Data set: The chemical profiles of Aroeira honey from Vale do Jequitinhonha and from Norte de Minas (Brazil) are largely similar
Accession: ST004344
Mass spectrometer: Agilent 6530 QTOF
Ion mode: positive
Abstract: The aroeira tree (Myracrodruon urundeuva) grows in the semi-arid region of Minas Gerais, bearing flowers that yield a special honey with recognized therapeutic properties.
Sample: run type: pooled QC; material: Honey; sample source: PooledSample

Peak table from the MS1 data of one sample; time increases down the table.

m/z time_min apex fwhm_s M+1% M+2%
203.052 1.18 2.4e3 5 - -
127.039 1.18 1.9e3 5 - -
111.045 1.18 1.7e3 9 - -
124.040 1.18 1.6e3 4 - -
279.160 1.19 2.4e3 34 - -
167.034 1.20 2.1e3 22 - -
273.185 1.20 1.5e3 16 - -
142.908 1.20 1.1e3 3 - -
309.124 1.20 1.8e3 38 - -
250.087 1.21 1.6e3 10 - -
371.316 1.21 1.3e3 15 - -
133.065 1.21 1.1e3 5 - -
391.285 1.23 4.3e3 39 40 -
129.056 1.23 1.2e3 17 - -
132.101 1.23 1.1e3 15 - -
110.071 1.24 1.5e3 5 - -
168.949 1.24 1.3e3 6 - -
414.268 1.24 1.2e3 8 - -
353.302 1.25 1.1e3 5 - -
110.069 1.25 1.7e3 12 - -
419.315 1.25 1.6e3 34 - -
338.343 1.25 1.5e3 11 - -
114.066 1.26 1.7e3 11 - -
207.031 1.28 1.3e3 7 - -
325.273 1.30 1.1e3 12 - -
121.098 1.32 1.1e3 5 - -
445.794 1.32 1.1e3 8 - -
122.097 1.33 3.8e3 3 - -
109.945 1.33 1.9e3 3 - -
109.101 1.33 1.5e3 8 - -
107.087 1.33 1.3e3 7 - -
255.268 1.33 1.3e3 6 - -
125.928 1.33 1.3e3 4 - -
216.941 1.33 1.1e3 6 - -
163.040 1.33 1.1e3 3 - -
121.030 1.34 4.3e3 8 - -
105.034 1.34 1.6e3 9 - -
315.157 1.34 1.3e3 8 - -
120.907 1.34 1.2e3 5 - -
161.060 1.36 3.6e3 32 - -
382.148 1.36 2.5e3 22 - -
297.240 1.36 1.3e3 16 - -
244.941 1.36 1.9e3 24 - -
241.947 1.38 1.7e3 9 - -
353.305 1.40 1.1e3 14 - -
122.947 1.41 1.5e3 14 - -
924.015 1.41 1.4e3 9 - -
179.070 1.42 1.6e3 18 - -
124.965 1.42 1.4e3 10 - -
118.087 1.43 2.3e3 55 - -
154.975 1.43 1.2e3 17 - -
232.134 1.44 3.5e3 20 23 -
198.932 1.46 1.0e3 11 - -
109.945 1.47 1.8e3 4 - -
122.096 1.47 2.4e3 4 - -
125.927 1.47 1.7e3 4 - -
158.004 1.48 1.5e3 3 - -
102.013 1.48 1.4e3 3 - -
126.988 1.48 1.2e3 3 - -
130.008 1.48 1.2e3 8 - -
273.187 1.51 1.1e3 7 - -
160.114 1.52 1.1e3 12 - -
414.271 1.53 1.6e3 26 - -
297.241 1.53 1.5e3 4 25 -
124.935 1.53 1.3e3 11 - -
135.080 1.55 1.2e3 4 - -
113.000 1.56 1.1e3 9 - -
141.961 1.56 1.1e3 6 - -
111.045 1.58 1.4e3 8 - -
271.202 1.58 1.2e3 3 - -
297.240 1.59 1.6e3 31 - -
203.053 1.60 2.2e3 34 - -
441.803 1.60 1.4e3 18 - -
122.097 1.62 3.5e3 3 - -
132.102 1.62 1.3e3 12 - -
111.043 1.64 1.3e3 5 - -
220.923 1.64 1.3e3 17 - -
250.881 1.64 1.2e3 11 - -
311.138 1.65 1.7e3 8 - -
152.980 1.66 1.7e3 49 - -
168.950 1.66 1.2e3 16 - -
124.964 1.67 1.2e3 24 - -
122.948 1.68 1.1e3 3 - -
138.964 1.69 3.7e3 52 - -
241.944 1.69 2.2e3 64 - -
122.945 1.71 1.6e3 8 - -
142.949 1.72 1.3e3 15 - -
234.149 1.74 2.3e3 48 - -
179.071 1.74 1.3e3 3 - -
106.972 1.75 1.9e3 12 - -
149.061 1.75 1.8e3 4 - -
193.928 1.76 1.4e3 7 - -
110.955 1.76 1.1e3 9 - -
198.930 1.77 1.3e3 24 - -
122.968 1.78 2.1e3 34 - -
110.009 1.79 1.4e3 5 - -
141.003 1.80 2.1e3 60 - -
104.009 1.81 2.5e3 10 - -
122.965 1.81 2.1e3 3 - -
122.097 1.82 2.9e3 4 - -
105.035 1.82 1.2e3 24 - -
315.156 1.83 1.2e3 10 - -
329.173 1.84 1.5e3 6 - -
134.941 1.84 1.2e3 4 - -
142.948 1.84 1.1e3 9 - -
129.054 1.85 1.2e3 7 - -
132.004 1.85 1.2e3 11 - -
124.041 1.85 1.0e3 11 - -
141.958 1.86 1.4e3 5 - -
263.234 1.86 1.1e3 5 - -
220.923 1.87 1.2e3 11 - -
216.942 1.87 1.2e3 22 - -
181.984 1.88 1.2e3 18 - -
133.066 1.88 1.1e3 4 - -
160.111 1.88 1.1e3 13 - -
140.956 1.91 3.1e3 53 - -
244.941 1.93 1.7e3 19 - -
100.931 1.93 1.7e3 5 - -
122.967 1.94 2.5e3 13 - -
106.972 1.94 1.5e3 14 - -
273.182 1.94 1.4e3 5 - -
353.303 1.96 1.3e3 23 - -
111.044 1.97 1.1e3 17 - -
250.086 2.01 1.5e3 10 - -
142.949 2.01 1.3e3 11 - -
132.101 2.01 1.2e3 21 - -
234.909 2.02 1.4e3 7 - -
116.931 2.03 1.4e3 5 - -
100.933 2.03 1.4e3 19 - -
150.113 2.05 2.1e3 6 - -
168.949 2.05 1.1e3 3 - -
140.958 2.06 3.2e3 11 - -
218.932 2.06 1.9e3 5 - -
110.975 2.08 1.1e3 6 - -
143.056 2.09 3.6e3 3 - -
146.960 2.09 3.5e3 5 - -
173.935 2.09 3.2e3 3 - -
204.904 2.09 1.9e3 6 - -
192.934 2.09 1.7e3 5 - -
162.907 2.09 1.3e3 4 - -
249.044 2.09 1.3e3 3 - -
128.025 2.09 1.2e3 4 - -
164.901 2.09 1.2e3 4 - -
146.932 2.09 1.2e3 4 - -
118.964 2.09 1.2e3 6 - -
224.908 2.09 1.2e3 5 - -
194.928 2.09 1.1e3 5 - -
234.934 2.10 4.3e3 3 25 -
108.962 2.10 3.9e3 4 - -
122.951 2.10 2.9e3 5 - -
121.955 2.10 2.5e3 6 - -
175.930 2.10 1.8e3 2 - -
156.961 2.10 1.7e3 3 - -
114.970 2.10 1.4e3 4 - -
213.960 2.10 1.4e3 2 - -
176.928 2.10 1.3e3 3 - -
154.970 2.10 1.1e3 3 - -
143.970 2.11 4.6e3 5 18 -
181.903 2.11 2.3e3 3 - -
100.956 2.11 1.7e3 10 - -
429.240 2.11 1.6e3 9 - -
110.960 2.11 1.4e3 3 - -
168.952 2.11 1.4e3 3 - -
190.909 2.11 1.3e3 3 - -
101.978 2.12 3.8e3 4 - -
172.874 2.12 2.8e3 5 - -
104.941 2.12 2.5e3 5 - -
214.916 2.12 2.2e3 4 - -
180.900 2.12 2.0e3 5 - -
103.944 2.12 1.8e3 4 - -
113.968 2.12 1.6e3 3 - -
179.902 2.12 1.3e3 4 - -
242.105 2.12 1.2e3 3 - -
102.975 2.12 1.2e3 4 - -
441.298 2.12 1.1e3 16 - -
122.097 2.12 3.0e3 3 - -
393.298 2.12 2.1e3 57 - -
109.944 2.12 1.9e3 3 - -
315.159 2.12 1.6e3 8 - -
124.041 2.12 1.3e3 2 - -
347.134 2.12 1.2e3 4 - -
309.124 2.12 1.2e3 8 - -
125.927 2.12 1.2e3 3 - -
234.877 2.12 1.1e3 8 - -
240.943 2.13 2.7e3 64 - -
128.952 2.13 1.9e3 6 - -
220.927 2.13 1.1e3 6 - -
154.908 2.13 1.1e3 6 - -
145.015 2.13 1.0e3 4 - -
109.100 2.14 1.6e3 5 - -
297.241 2.14 1.5e3 9 - -
445.796 2.15 1.8e3 5 - -
273.186 2.15 1.6e3 8 - -
198.933 2.15 1.3e3 5 - -
126.968 2.15 1.1e3 7 - -
141.958 2.15 1.1e3 9 - -
943.992 2.15 1.1e3 6 - -
167.035 2.16 1.5e3 5 - -
175.920 2.16 1.4e3 5 - -
179.072 2.16 1.2e3 4 - -
122.968 2.17 2.1e3 5 - -
279.160 2.17 1.8e3 4 - -
129.054 2.17 1.1e3 4 - -
138.965 2.17 3.4e3 6 - -
118.086 2.17 1.7e3 6 - -
113.000 2.17 1.1e3 3 - -
110.071 2.19 1.7e3 6 - -
234.909 2.19 1.1e3 5 - -
274.140 2.21 3.0e3 3 - -
431.240 2.21 1.6e3 8 - -
130.009 2.21 1.2e3 4 - -
457.271 2.22 1.8e3 7 - -
961.967 2.22 1.6e3 7 - -
293.182 2.22 1.3e3 3 - -
485.304 2.22 1.1e3 6 - -
196.879 2.23 1.5e3 5 - -
258.900 2.23 2.1e3 3 - -
432.769 2.23 1.2e3 2 - -
116.891 2.23 1.1e3 4 - -
264.845 2.24 4.1e3 3 - -
292.846 2.24 4.0e3 3 - -
266.843 2.24 2.6e3 3 - -
190.912 2.24 2.6e3 4 - -
122.096 2.24 2.3e3 3 - -
442.799 2.24 2.2e3 2 - -
208.884 2.24 2.0e3 3 - -
526.757 2.24 1.8e3 2 - -
214.850 2.24 1.7e3 4 - -
510.781 2.24 1.7e3 2 - -
320.869 2.24 1.4e3 3 - -
516.730 2.24 1.3e3 3 - -
336.844 2.25 3.2e3 3 - -
282.818 2.25 2.9e3 3 - -
409.273 2.26 3.2e3 7 26 -
144.065 2.29 3.0e3 4 13 -
175.118 2.29 2.0e3 5 - -
128.951 2.29 1.6e3 5 - -
193.931 2.29 1.1e3 6 - -
288.109 2.30 3.7e3 5 - -
246.096 2.30 2.5e3 4 - -
356.086 2.30 2.1e3 3 - -
244.942 2.30 1.6e3 9 - -
114.056 2.30 1.5e3 4 - -
176.091 2.31 4.7e3 3 - -
224.113 2.31 4.4e3 3 - -
170.083 2.31 1.8e3 5 - -
542.147 2.31 1.3e3 5 - -
122.059 2.31 1.1e3 5 - -
156.077 2.32 4.0e3 8 - -
312.130 2.32 3.3e3 4 - -
138.964 2.32 2.8e3 6 - -
190.099 2.32 2.4e3 4 - -
236.111 2.32 2.2e3 6 - -
125.035 2.32 1.6e3 6 - -
100.932 2.32 1.4e3 6 - -
166.958 2.32 1.3e3 4 - -
113.964 2.32 1.1e3 8 - -
256.130 2.33 4.5e3 8 - -
120.953 2.33 2.3e3 5 - -
140.955 2.33 2.3e3 5 - -
189.161 2.33 1.7e3 4 - -
340.112 2.33 1.6e3 6 - -
391.285 2.33 1.4e3 9 - -
481.187 2.33 1.4e3 5 - -
152.979 2.33 1.1e3 5 - -
131.930 2.33 2.2e3 6 - -
104.009 2.33 1.9e3 4 - -
272.121 2.33 1.3e3 4 - -
356.155 2.33 1.2e3 5 - -
347.088 2.33 1.1e3 2 - -
148.097 2.33 1.1e3 4 - -
152.904 2.34 2.2e3 5 - -
141.002 2.34 1.8e3 6 - -
368.157 2.34 1.6e3 5 - -
110.009 2.34 1.3e3 5 - -
134.894 2.34 1.2e3 6 - -
146.082 2.35 2.3e3 5 - -
390.188 2.35 1.3e3 3 - -
452.116 2.35 1.2e3 5 - -
251.035 2.36 3.0e3 3 - -
280.997 2.36 2.6e3 3 - -
231.099 2.36 2.2e3 4 - -
152.071 2.36 2.2e3 6 - -
445.088 2.37 4.2e3 3 - -
150.114 2.37 3.8e3 3 - -
301.018 2.37 3.6e3 4 - -
169.008 2.37 3.5e3 4 - -
249.046 2.37 3.2e3 3 - -
229.119 2.37 3.1e3 4 - -
415.053 2.37 2.7e3 2 - -
225.036 2.37 2.5e3 3 - -
118.087 2.37 2.3e3 7 - -
404.095 2.37 1.9e3 5 - -
192.057 2.37 1.8e3 2 - -
405.098 2.37 1.8e3 4 - -
445.796 2.37 1.4e3 6 - -
426.161 2.37 1.4e3 7 - -
242.105 2.37 1.2e3 4 - -
272.116 2.37 1.2e3 3 - -
309.054 2.37 1.1e3 4 - -
311.139 2.37 1.1e3 6 - -
275.994 2.37 1.1e3 4 - -
279.040 2.38 3.6e3 2 - -
272.966 2.38 3.2e3 4 - -
413.267 2.38 2.7e3 8 38 -
332.967 2.38 2.7e3 4 - -
274.090 2.38 2.7e3 2 - -
348.129 2.38 2.6e3 8 - -
132.103 2.38 2.3e3 3 - -
297.134 2.38 2.0e3 4 - -
254.996 2.38 1.8e3 3 - -
124.086 2.38 1.8e3 5 - -
351.215 2.38 1.4e3 3 - -
436.140 2.38 1.1e3 4 - -
207.029 2.38 1.1e3 4 - -
513.029 2.38 1.1e3 4 - -
196.953 2.38 1.1e3 2 - -
428.177 2.39 4.5e3 4 - -
220.116 2.39 4.4e3 3 - -
451.032 2.39 4.0e3 4 - -
220.082 2.39 3.4e3 6 - -
338.146 2.39 3.4e3 6 - -
174.076 2.39 3.1e3 4 - -
488.196 2.39 2.5e3 5 - -
332.969 2.39 2.4e3 5 - -
124.991 2.39 2.4e3 7 - -
218.104 2.39 2.4e3 7 - -
437.054 2.39 2.4e3 4 - -
314.134 2.39 2.2e3 4 - -
398.164 2.39 2.2e3 3 - -
462.173 2.39 2.0e3 7 - -
110.012 2.39 1.9e3 8 - -
146.079 2.39 1.9e3 4 - -
171.024 2.39 1.8e3 4 - -
388.122 2.39 1.8e3 6 - -
481.078 2.39 1.8e3 4 - -
277.051 2.39 1.8e3 4 - -
212.925 2.39 1.8e3 2 - -
140.987 2.39 1.8e3 8 - -
114.092 2.39 1.7e3 5 - -
368.154 2.39 1.7e3 7 - -
412.180 2.39 1.7e3 4 - -
410.165 2.39 1.6e3 4 - -
189.014 2.39 1.6e3 4 - -
283.114 2.39 1.5e3 3 - -
309.164 2.39 1.3e3 3 - -
130.993 2.39 1.3e3 4 - -
350.142 2.39 1.1e3 5 - -
186.969 2.39 4.7e3 3 - -
250.129 2.39 4.4e3 5 - -
229.029 2.39 4.3e3 2 - -
234.990 2.39 4.1e3 4 - -
241.081 2.39 3.6e3 3 - -
216.979 2.39 3.6e3 3 - -
363.177 2.39 3.5e3 4 - -
414.161 2.39 3.5e3 4 - -
232.128 2.39 3.5e3 4 - -
155.026 2.39 3.2e3 8 - -
159.022 2.39 2.9e3 2 - -
202.107 2.39 2.9e3 3 - -
508.163 2.39 2.8e3 3 - -
289.054 2.39 2.7e3 3 - -
205.030 2.39 2.7e3 4 - -
126.948 2.39 2.5e3 4 - -
440.175 2.39 2.5e3 4 - -
122.097 2.39 2.3e3 3 - -
259.040 2.39 2.3e3 3 - -
176.969 2.39 2.1e3 3 - -
470.188 2.39 2.0e3 5 - -
202.070 2.39 2.0e3 4 - -
471.186 2.39 1.9e3 3 - -
126.971 2.39 1.7e3 4 - -
349.071 2.39 1.7e3 3 - -
316.102 2.39 1.5e3 4 - -
172.974 2.39 1.3e3 2 - -
131.018 2.39 1.1e3 6 - -
254.114 2.39 1.1e3 8 - -
156.958 2.39 1.1e3 5 - -
219.048 2.40 4.4e3 4 - -
102.056 2.40 4.3e3 3 - -
381.144 2.40 4.3e3 7 - -
263.072 2.40 4.0e3 2 - -
397.078 2.40 3.3e3 4 - -
387.040 2.40 2.5e3 4 - -
396.149 2.40 2.2e3 6 - -
198.970 2.40 2.1e3 3 - -
199.029 2.40 1.7e3 4 - -
449.002 2.40 1.6e3 3 - -
399.084 2.40 1.6e3 5 - -
138.054 2.40 1.5e3 4 - -
167.026 2.40 1.5e3 4 - -
140.023 2.40 1.4e3 7 - -
241.942 2.40 1.2e3 4 - -
101.008 2.40 1.2e3 5 - -
321.050 2.41 4.4e3 2 - -
547.145 2.41 3.9e3 3 - -
337.022 2.41 3.2e3 2 - -
261.029 2.41 3.0e3 5 - -
268.103 2.41 2.9e3 3 - -
567.103 2.41 2.5e3 3 - -
